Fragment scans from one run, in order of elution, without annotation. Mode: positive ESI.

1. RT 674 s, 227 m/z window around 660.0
LARGE (> 50 %): 100.1156. MEDIUM (10–50 %): 55.0546; 83.0931; 111.0442; 128.0707; 182.1542; 209.1651; 210.1491. SMALL (≤ 10 %): 100.0792; 101.1179; 110.0602; 112.0758; 127.0867; 139.0867; 140.0708; 183.1577; 211.1526; 226.1916.

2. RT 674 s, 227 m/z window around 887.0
LARGE (> 50 %): 100.1157; 112.8959; 164.9209; 209.1653; 210.1493. MEDIUM (10–50 %): 80.9554; 87.0502; 89.0659; 96.9253; 111.0443; 114.8932; 128.9537; 144.9277; 180.8948; 182.1543; 182.1908; 186.2220; 199.1333; 228.1599; 326.2806; 679.5127; 680.5154.

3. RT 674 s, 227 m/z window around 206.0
LARGE (> 50 %): 100.1156; 119.0493. MEDIUM (10–50 %): 55.0546; 65.0388; 91.0595; 95.0536; 105.0349. SMALL (≤ 10 %): 51.0234; 53.0390; 59.0495; 59.0607; 67.0544; 72.0445; 77.0410; 79.0592; 81.0774; 83.0932; 95.0900; 100.0792; 109.0649; 120.0527; 192.1385.

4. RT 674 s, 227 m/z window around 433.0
LARGE (> 50 %): 55.0546; 100.1156. MEDIUM (10–50 %): 82.0727; 83.0567; 83.0931; 100.0792; 111.0442; 182.1542; 210.1491; 227.1756; 343.3071. SMALL (≤ 10 %): 56.0580; 57.0702; 59.0607; 98.0999; 101.1179; 163.6439; 209.1652; 213.1781; 228.1595; 242.1753; 369.2388.

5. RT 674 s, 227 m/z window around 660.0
LARGE (> 50 %): 100.1156. MEDIUM (10–50 %): 55.0546; 83.0931; 111.0442; 128.0707; 182.1542; 209.1651; 210.1491. SMALL (≤ 10 %): 100.0792; 101.1178; 110.0602; 112.0758; 127.0867; 139.0867; 140.0708; 183.1576; 211.1526; 226.1916; 627.4333.

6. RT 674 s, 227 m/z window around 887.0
LARGE (> 50 %): 100.1157; 209.1653; 210.1493. MEDIUM (10–50 %): 80.9554; 87.0502; 89.0660; 96.9253; 112.8959; 114.8933; 128.9537; 164.9210; 182.1544; 182.1908; 186.2221; 199.1333; 228.1600; 326.2807; 336.2286; 453.3430; 679.5130; 680.5164; 878.5337.

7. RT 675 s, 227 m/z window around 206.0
LARGE (> 50 %): 100.1156; 119.0493. MEDIUM (10–50 %): 55.0546; 59.0607; 65.0388; 83.0932; 91.0595; 95.0536; 105.0349. SMALL (≤ 10 %): 51.0234; 53.0390; 59.0495; 69.0701; 72.0445; 79.0591; 81.0774; 93.0742; 100.0793; 101.1179; 109.0650; 120.0527; 192.1384.

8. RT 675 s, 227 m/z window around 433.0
LARGE (> 50 %): 55.0546; 100.1156. MEDIUM (10–50 %): 82.0727; 83.0568; 83.0931; 100.0792; 111.0442; 182.1543; 210.1491; 227.1756; 343.3072. SMALL (≤ 10 %): 56.0580; 57.0702; 59.0607; 101.1179; 110.0602; 209.1653; 213.1782; 228.1595; 242.1752; 337.2125; 369.2386.

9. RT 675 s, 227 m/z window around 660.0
LARGE (> 50 %): 100.1156. MEDIUM (10–50 %): 55.0546; 83.0931; 111.0442; 128.0707; 182.1542; 209.1651; 210.1491. SMALL (≤ 10 %): 100.0792; 101.1179; 110.0602; 112.0758; 127.0867; 139.0868; 140.0708; 183.1576; 211.1526; 226.1916.

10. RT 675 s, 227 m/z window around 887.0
LARGE (> 50 %): 100.1157; 209.1653; 210.1493. MEDIUM (10–50 %): 87.0502; 89.0660; 96.9253; 111.0443; 112.8959; 114.8933; 128.9538; 164.9209; 180.8950; 182.1544; 186.2220; 199.1333; 211.1529; 226.1917; 228.1600; 326.2808; 336.2285; 679.5129; 680.5161.

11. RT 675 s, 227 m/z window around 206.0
LARGE (> 50 %): 100.1156; 119.0493. MEDIUM (10–50 %): 55.0546; 65.0388; 83.0931; 91.0595; 95.0535. SMALL (≤ 10 %): 51.0233; 53.0390; 59.0495; 59.0607; 67.0544; 69.0700; 79.0591; 81.0773; 95.0899; 100.0792; 101.1179; 105.0349; 105.0712; 107.0505; 109.0650.

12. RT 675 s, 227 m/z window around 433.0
LARGE (> 50 %): 55.0546; 100.1156. MEDIUM (10–50 %): 82.0727; 83.0567; 83.0931; 100.0792; 111.0442; 182.1542; 210.1491; 227.1756; 343.3071. SMALL (≤ 10 %): 57.0702; 59.0607; 98.0999; 101.1179; 110.0602; 209.1651; 213.1783; 228.1595; 242.1750; 337.2127; 369.2383.

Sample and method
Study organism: Air samples (PM2.5)
MS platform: Q Exactive HF-X
Preparation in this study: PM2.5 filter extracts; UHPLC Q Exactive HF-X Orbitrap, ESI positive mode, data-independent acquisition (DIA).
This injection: material: PM2.5 air sample; setting: ambient air, Maldives; method: Q Exactive HF-X Orbitrap, ESI positive, DIA
Study: MCOH LC-Orbitrap HRMS ESI+ POC Dataset
Keywords: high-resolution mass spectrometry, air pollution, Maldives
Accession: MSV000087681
